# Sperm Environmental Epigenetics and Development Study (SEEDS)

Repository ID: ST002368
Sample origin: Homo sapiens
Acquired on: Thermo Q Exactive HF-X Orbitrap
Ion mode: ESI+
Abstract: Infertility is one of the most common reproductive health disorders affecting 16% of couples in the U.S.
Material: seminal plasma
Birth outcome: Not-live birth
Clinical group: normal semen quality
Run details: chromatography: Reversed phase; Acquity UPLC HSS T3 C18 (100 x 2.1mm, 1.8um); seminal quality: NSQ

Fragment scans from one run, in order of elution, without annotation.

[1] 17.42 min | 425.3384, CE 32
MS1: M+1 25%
80.9479 (21), 90.9776 (9), 101.1154 (7), 184.0727 (10), 281.1357 (22), 365.1932 (85), 425.3366 (100)

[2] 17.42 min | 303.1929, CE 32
62.9911 (9), 67.9349 (13), 80.9481 (29), 82.9993 (9), 90.9779 (12), 100.1134 (9), 198.8812 (8), 199.8743 (18), 200.8820 (41), 201.8851 (13), 202.8837 (16), 207.1589 (9), 214.8790 (14), 216.8724 (58), 217.8792 (22), 218.8891 (81), 219.8905 (8), 226.8778 (15), 230.8781 (13), 232.8939 (27), 240.9143 (10), 244.8896 (70), 247.8601 (16), 256.8397 (16), 256.8915 (27), 257.8423 (23), 260.8859 (15), 271.0435 (13), 271.1557 (15), 274.8429 (15), 274.9074 (75), 275.8475 (44), 275.9130 (12), 288.9128 (14), 303.1921 (100)

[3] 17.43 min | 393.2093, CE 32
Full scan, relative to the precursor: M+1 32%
80.9479 (2), 90.9766 (1), 266.9765 (2), 267.8946 (1), 302.7943 (2), 349.4059 (2), 353.6832 (2), 393.2084 (100)

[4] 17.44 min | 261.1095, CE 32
67.9347 (26), 202.8697 (41), 217.0400 (45), 218.8694 (32), 219.8785 (28), 220.8801 (100), 247.0493 (70)

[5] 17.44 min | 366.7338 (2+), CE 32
57.0707 (6), 60.2667 (5), 73.6519 (6), 81.0701 (8), 86.0965 (12), 90.9760 (7), 93.0705 (5), 95.0854 (6), 107.0871 (6), 121.1012 (8), 138.0565 (13), 153.0626 (5), 168.0650 (7), 184.0733 (100), 184.1080 (6), 185.0763 (6), 203.8755 (12), 218.8686 (9), 219.8698 (17), 220.8699 (10), 221.8832 (7), 248.9195 (6), 259.0015 (13), 293.1529 (11), 294.1528 (8), 319.9203 (11), 320.9278 (8), 336.9258 (6), 337.9317 (61), 338.9324 (23), 356.7264 (6), 357.2321 (14), 357.7291 (26), 358.2333 (12), 366.7330 (7), 468.2137 (9)

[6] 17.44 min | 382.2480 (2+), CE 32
57.0701 (4), 86.0965 (11), 125.0001 (5), 184.0734 (100), 259.0011 (8), 264.2694 (4), 293.1512 (18), 293.6521 (5), 294.1593 (9), 300.1592 (6), 356.7276 (15), 357.2303 (27), 357.7291 (44), 366.7330 (10), 373.7412 (7), 468.2176 (6)

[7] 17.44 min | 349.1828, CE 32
139.0153 (2), 142.0209 (1), 200.8793 (3), 216.8739 (4), 218.8916 (4), 272.9804 (6), 302.9467 (4), 320.9585 (5), 349.1830 (100)

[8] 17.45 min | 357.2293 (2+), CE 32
86.0965 (20), 125.0002 (5), 180.9576 (6), 184.0734 (100), 202.8733 (17), 218.8689 (9), 220.8844 (7), 259.0006 (7), 264.2694 (8), 272.9509 (5), 278.9416 (7), 290.9617 (16), 293.1530 (11), 296.9542 (18), 308.9710 (16), 310.9670 (6), 314.9637 (7), 346.9158 (5), 348.2458 (19), 348.7456 (7)

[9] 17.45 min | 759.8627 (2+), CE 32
125.0004 (4), 184.0360 (5), 184.0733 (100), 405.8765 (8), 435.9220 (7), 439.9177 (26), 440.9206 (5), 453.9275 (7), 508.2363 (5), 576.4991 (5), 584.8984 (7), 596.8925 (7), 598.8906 (64), 599.8927 (24), 600.8954 (10), 700.4901 (5), 757.8642 (17), 920.8370 (5)

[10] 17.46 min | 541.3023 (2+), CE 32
85.0285 (10), 91.0387 (9), 97.0285 (10), 127.0390 (7), 160.9744 (5), 176.9698 (4), 177.9683 (4), 200.9699 (8), 201.9666 (5), 218.9803 (5), 236.9902 (8), 237.9890 (8), 252.2688 (7), 264.2683 (100), 265.2721 (14), 279.0015 (10), 279.9992 (12), 282.2783 (7), 322.0095 (5), 369.7430 (10), 370.2457 (11), 370.7458 (6), 381.0338 (10), 382.0298 (11), 399.2178 (6), 450.7719 (9), 451.2735 (8), 451.7656 (5), 502.4968 (6), 520.5099 (15), 521.5148 (5), 682.5670 (9)

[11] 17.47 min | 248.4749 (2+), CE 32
91.5045 (24), 99.0445 (37), 147.9913 (44), 159.0661 (100), 161.0966 (22), 186.0059 (36), 188.0233 (92), 189.0055 (66), 193.9983 (35), 216.0221 (26), 220.0384 (30), 220.4401 (29), 227.4513 (84), 227.9503 (33), 233.1553 (65), 234.0301 (64), 235.0198 (32), 236.4559 (50), 321.3866 (27)

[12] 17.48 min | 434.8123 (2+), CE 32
71.0854 (86), 80.8239 (34), 81.0695 (47), 85.0279 (66), 97.0284 (100), 145.0503 (52), 149.0221 (47), 177.9681 (66), 200.5531 (30), 236.9900 (41), 237.0785 (94), 237.9896 (35), 264.2686 (51), 418.1998 (70), 635.4197 (34)

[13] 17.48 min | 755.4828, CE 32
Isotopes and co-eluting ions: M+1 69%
72.9449 (19), 80.9475 (31), 82.9445 (19), 86.0964 (38), 146.9812 (37), 175.0647 (18), 285.1421 (22), 302.7706 (34), 514.4656 (100), 638.4546 (44), 697.5269 (61)

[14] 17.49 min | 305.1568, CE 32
51.9403 (7), 67.9350 (11), 84.9377 (3), 102.9477 (2), 200.8586 (2), 201.8656 (12), 202.8730 (29), 203.8808 (9), 216.8887 (5), 217.8571 (4), 218.8681 (33), 219.8746 (12), 220.8838 (44), 221.8842 (4), 230.8674 (4), 232.8825 (3), 234.8989 (8), 236.8776 (2), 242.9050 (6), 276.8561 (2), 277.8520 (2), 290.9614 (12), 305.1575 (100)

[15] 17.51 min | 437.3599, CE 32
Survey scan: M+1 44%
109.3471 (1), 184.0754 (1), 437.3594 (100)

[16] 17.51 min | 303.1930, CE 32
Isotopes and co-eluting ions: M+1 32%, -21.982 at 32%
65.9410 (14), 80.9483 (28), 90.9762 (11), 174.9901 (10), 185.8771 (20), 186.8837 (14), 199.8741 (21), 200.8796 (55), 201.8887 (17), 202.8812 (12), 214.8763 (16), 214.9164 (14), 216.8732 (54), 217.8817 (17), 218.8911 (89), 226.8797 (16), 230.8756 (18), 231.8734 (18), 232.8941 (29), 240.9078 (15), 242.8718 (15), 244.8915 (72), 256.8393 (14), 256.8920 (39), 257.8386 (17), 257.8936 (12), 271.1543 (16), 274.8470 (13), 274.9049 (100), 275.8536 (25), 288.9727 (15)

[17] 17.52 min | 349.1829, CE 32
80.9477 (1), 139.0158 (2), 199.8703 (1), 200.8791 (2), 216.8733 (3), 217.8824 (1), 218.8881 (3), 228.8761 (1), 232.9095 (1), 272.9816 (8), 302.9461 (4), 303.9259 (1), 320.9588 (4), 349.1825 (100)

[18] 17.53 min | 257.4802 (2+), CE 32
61.6038 (8), 67.9349 (11), 80.9476 (30), 82.9439 (9), 125.0269 (40), 166.9480 (14), 180.9271 (13), 180.9610 (80), 182.9434 (10), 194.9768 (42), 196.9553 (73), 197.9568 (12), 199.8725 (13), 200.8960 (14), 202.8854 (32), 203.8835 (10), 210.9719 (100), 214.9653 (12), 217.8839 (42), 218.8853 (40), 219.8785 (16), 224.9882 (29), 225.0732 (16), 227.4513 (11), 232.8917 (11), 236.4538 (9)

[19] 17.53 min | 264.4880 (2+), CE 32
57.9349 (9), 72.9368 (13), 74.9372 (16), 80.9479 (8), 82.0648 (12), 90.9753 (7), 96.9375 (9), 128.9642 (9), 135.9705 (8), 146.9743 (20), 206.8675 (7), 208.8830 (12), 209.8778 (11), 210.8799 (12), 218.4479 (9), 218.8680 (8), 220.4425 (22), 220.9435 (9), 224.8792 (7), 225.4576 (7), 226.9536 (6), 227.4509 (100), 227.9514 (33), 229.4488 (13), 229.9503 (7), 234.4595 (38), 234.5076 (6), 234.9592 (11), 236.4563 (41), 236.9548 (19), 241.8602 (7), 243.4646 (15), 243.9647 (8), 249.8713 (7), 267.8780 (6), 289.9184 (13)

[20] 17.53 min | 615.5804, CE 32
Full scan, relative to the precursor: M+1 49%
57.9927 (2), 80.9476 (3), 88.1063 (1), 153.9079 (2), 264.2699 (9), 265.2728 (4), 615.5825 (100)

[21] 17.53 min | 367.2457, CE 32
52.9262 (5), 80.9480 (10), 83.0847 (6), 204.8718 (7), 218.8652 (5), 220.8687 (10), 320.9238 (8), 338.9340 (33), 367.2483 (100)

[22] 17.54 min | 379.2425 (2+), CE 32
86.0965 (15), 125.0003 (5), 184.0734 (100), 251.1222 (6), 259.0021 (10), 260.2363 (4), 262.2525 (8), 318.1753 (6), 369.7370 (26), 370.2372 (10), 370.7367 (55), 379.2454 (5)

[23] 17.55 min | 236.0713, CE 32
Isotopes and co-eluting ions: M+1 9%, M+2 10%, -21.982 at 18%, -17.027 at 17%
51.9401 (17), 75.9351 (11), 80.9477 (9), 82.9449 (11), 83.9298 (19), 89.9511 (12), 90.9764 (9), 101.9402 (11), 102.9490 (8), 104.9483 (9), 105.0337 (15), 106.9436 (11), 106.9632 (15), 107.9615 (100), 108.9599 (26), 119.9507 (10), 125.9723 (42), 127.9676 (20), 130.9441 (26), 144.9579 (7), 146.0115 (7), 155.9987 (7), 159.9869 (7), 174.0065 (80), 175.9971 (20), 176.0225 (39), 179.9342 (8), 181.9259 (7), 189.9580 (16), 190.0023 (10), 193.9970 (12), 204.0211 (12), 207.9681 (21), 208.0479 (14), 221.9546 (13), 222.0313 (8)

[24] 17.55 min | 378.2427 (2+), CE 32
86.0965 (11), 104.1065 (4), 184.0734 (34), 196.9302 (4), 250.1199 (5), 250.6162 (8), 256.0028 (32), 262.2533 (16), 349.4101 (10), 349.9080 (6), 350.1613 (4), 350.4125 (4), 368.7404 (12), 369.2372 (100), 369.7389 (37)

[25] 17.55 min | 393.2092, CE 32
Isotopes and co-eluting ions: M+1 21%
80.9473 (2), 90.9758 (1), 219.0145 (1), 266.9789 (3), 334.7840 (2), 393.2061 (100)

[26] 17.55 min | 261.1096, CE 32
67.9350 (33), 202.8712 (47), 217.0405 (51), 218.8664 (33), 219.8761 (31), 220.8787 (100), 247.0508 (67)

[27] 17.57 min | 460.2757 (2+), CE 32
73.0286 (6), 85.0285 (18), 91.0388 (18), 97.0285 (18), 127.0377 (9), 176.9703 (7), 177.9686 (4), 219.9781 (5), 236.9902 (7), 237.9899 (8), 252.2687 (8), 264.2684 (100), 265.2727 (15), 279.0012 (7), 279.9952 (9), 282.2788 (8), 322.0094 (6), 339.2063 (9), 381.0298 (7), 382.0312 (12), 399.2186 (14), 502.4983 (5), 520.5032 (12)

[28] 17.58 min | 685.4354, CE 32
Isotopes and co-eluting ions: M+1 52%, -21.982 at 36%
76.1535 (3), 121.4404 (1), 184.0726 (3), 339.9919 (1), 685.4359 (100)

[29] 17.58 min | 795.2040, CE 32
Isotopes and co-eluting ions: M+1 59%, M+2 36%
80.9482 (9), 86.0965 (13), 178.7941 (6), 184.0742 (19), 252.2678 (6), 264.2697 (87), 265.2689 (8), 660.1722 (6), 795.2007 (100)

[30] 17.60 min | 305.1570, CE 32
51.9404 (6), 67.9350 (11), 84.9378 (4), 102.9477 (2), 184.8644 (2), 201.8656 (12), 202.8734 (31), 203.8802 (9), 216.8901 (6), 217.8603 (3), 218.8681 (36), 219.8755 (13), 220.8839 (49), 221.8859 (4), 230.8658 (3), 232.8843 (3), 234.9002 (8), 242.9061 (8), 272.9525 (2), 277.8511 (3), 290.9630 (13), 305.1580 (100)

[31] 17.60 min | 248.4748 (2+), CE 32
69.0703 (19), 74.7295 (14), 93.8850 (13), 99.0437 (20), 104.9855 (17), 115.0747 (19), 129.6534 (16), 146.9747 (28), 147.9911 (36), 159.0651 (100), 186.0055 (19), 188.0225 (80), 189.0064 (37), 217.0116 (28), 220.4424 (40), 224.1072 (16), 227.4514 (72), 227.9515 (18), 233.1534 (42), 234.0317 (45), 234.7230 (18), 235.0252 (17), 236.4583 (37), 241.8621 (16)

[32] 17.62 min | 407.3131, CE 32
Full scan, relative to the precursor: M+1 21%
80.9476 (1), 302.8386 (1), 407.3133 (100)

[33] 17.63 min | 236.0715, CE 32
51.9404 (17), 67.9352 (7), 72.9369 (7), 75.9359 (10), 80.9476 (15), 82.9448 (17), 83.9298 (22), 89.9522 (10), 90.9768 (6), 101.9399 (9), 105.0333 (15), 106.9440 (16), 106.9640 (21), 107.9616 (100), 108.9593 (29), 118.9445 (7), 119.9510 (11), 121.9772 (7), 125.9724 (44), 127.9682 (21), 130.9436 (26), 144.9608 (8), 155.9951 (9), 174.0063 (80), 175.9973 (19), 176.0224 (46), 189.9580 (19), 194.0015 (8), 204.0187 (8), 207.9680 (24), 208.0488 (12), 221.9541 (13), 221.9935 (9), 222.0322 (8), 222.9576 (9), 225.9790 (7)

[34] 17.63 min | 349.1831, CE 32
58.9814 (1), 59.9134 (1), 64.9770 (1), 76.0860 (1), 80.9481 (1), 98.0657 (1), 139.0154 (3), 200.8783 (3), 215.0227 (1), 216.8721 (4), 218.8885 (4), 268.9911 (1), 272.9818 (7), 302.9462 (4), 320.9612 (5), 349.1828 (100)

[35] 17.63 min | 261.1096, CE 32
67.9352 (18), 83.9299 (18), 84.9381 (22), 102.9476 (25), 202.8703 (36), 217.0393 (39), 218.8691 (25), 219.8753 (26), 220.8793 (100), 247.0526 (53)

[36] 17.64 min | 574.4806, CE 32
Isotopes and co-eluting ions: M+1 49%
63.7258 (11), 68.6323 (11), 80.9475 (17), 260.1746 (13), 279.4538 (15), 574.4849 (100)

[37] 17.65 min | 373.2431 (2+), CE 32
70.6278 (11), 71.7005 (12), 80.9478 (41), 82.9453 (16), 86.0965 (15), 90.9766 (25), 167.4569 (13), 184.0379 (14), 184.0742 (82), 204.8722 (12), 283.2651 (34), 284.2656 (100), 286.1476 (15), 306.9440 (24), 312.9339 (16), 324.9526 (30), 363.7361 (27), 364.7369 (25)

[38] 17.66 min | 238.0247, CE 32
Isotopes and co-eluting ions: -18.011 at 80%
64.9769 (63), 71.0485 (44), 75.9341 (15), 80.9470 (16), 82.9447 (18), 85.0643 (19), 90.9757 (41), 93.9932 (17), 100.0742 (42), 108.9576 (20), 117.9805 (15), 127.9648 (16), 131.9958 (17), 133.9762 (25), 135.9548 (24), 149.0577 (60), 149.9698 (50), 151.9867 (32), 176.0014 (84), 178.0140 (28), 179.9154 (21), 190.0018 (49), 191.9782 (39), 192.0178 (54), 195.9106 (25), 196.9194 (22), 197.9254 (29), 205.9941 (54), 207.9156 (18), 208.0104 (43), 208.0640 (19), 210.0316 (100), 224.0657 (86), 232.7614 (23)

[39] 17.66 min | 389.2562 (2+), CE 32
80.9479 (5), 86.0966 (13), 93.0704 (5), 125.0005 (5), 184.0737 (100), 259.0016 (11), 286.1444 (27), 286.6447 (7), 287.1499 (12), 293.1535 (12), 302.7813 (4), 357.1448 (7), 363.7322 (16), 364.2387 (25), 364.7372 (45), 373.7410 (11), 380.2486 (7), 380.7502 (9), 389.2607 (25), 496.2565 (4)

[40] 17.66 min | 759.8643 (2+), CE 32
125.0001 (4), 184.0361 (5), 184.0735 (100), 307.8045 (5), 339.2921 (15), 340.2921 (10), 367.3221 (5), 368.3266 (5), 397.9051 (4), 405.8736 (8), 435.9230 (8), 437.9203 (6), 439.9191 (23), 453.9342 (7), 584.8995 (9), 596.8965 (13), 597.8989 (6), 598.8906 (63), 599.8953 (20), 600.8895 (6), 612.8787 (4), 757.8604 (16), 920.8358 (4)
